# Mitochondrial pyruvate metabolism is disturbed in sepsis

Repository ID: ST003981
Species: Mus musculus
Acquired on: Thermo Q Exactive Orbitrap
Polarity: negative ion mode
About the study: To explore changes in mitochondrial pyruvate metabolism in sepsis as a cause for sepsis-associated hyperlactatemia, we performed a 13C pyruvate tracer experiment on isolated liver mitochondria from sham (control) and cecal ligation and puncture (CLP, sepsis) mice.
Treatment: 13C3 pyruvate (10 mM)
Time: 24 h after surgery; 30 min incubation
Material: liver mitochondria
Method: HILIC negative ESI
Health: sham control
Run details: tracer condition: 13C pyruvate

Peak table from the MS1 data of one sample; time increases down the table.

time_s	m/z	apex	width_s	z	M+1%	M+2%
209	271.939	1.4e6	132	-	-	-
210	208.069	8.5e5	12	-	-	-
212	208.059	9.9e5	13	-	-	-
213	141.017	1.0e7	8	-	-	-
213	236.970	6.4e6	5	-	-	-
213	221.957	1.7e6	155	-	-	-
214	161.045	5.1e6	4	-	-	-
214	155.002	3.0e6	34	-	-	-
215	141.017	9.3e6	7	-	-	-
226	212.074	1.5e7	4	-	-	-
226	208.069	7.0e5	7	-	-	-
227	161.045	5.2e6	13	-	-	-
227	119.035	2.1e6	22	-	-	-
228	127.001	1.1e6	94	-	-	-
229	141.017	1.0e7	27	-	-	-
229	116.928	6.8e6	69	-	-	-
229	174.954	5.0e5	138	-	-	-
233	115.921	3.3e6	36	-	-	-
234	142.020	4.6e5	155	-	-	-
237	211.063	4.6e5	9	-	-	-
240	317.975	1.4e6	165	-	-	-
244	201.025	7.9e5	176	-	-	-
244	316.977	8.9e5	155	-	-	-
247	234.975	1.5e7	3	-	-	-
248	211.063	8.6e5	10	-	-	-
249	234.975	1.5e7	18	-	-	-
249	208.069	1.1e6	16	-	-	-
252	161.045	5.0e6	68	-	-	-
253	79.957	4.0e6	6	-	-	-
253	79.956	6.4e5	17	-	-	-
254	211.063	1.3e6	6	1	5	-
256	210.999	5.7e5	386	-	-	-
260	156.012	2.3e6	182	-	-	-
262	267.072	9.4e5	50	1	15	-
268	208.059	4.1e6	17	-	-	-
269	141.017	8.2e6	33	-	-	-
269	156.103	3.0e6	155	-	-	-
269	94.030	1.6e6	77	-	-	-
270	234.975	1.2e7	21	-	-	-
270	79.957	7.1e6	8	-	-	-
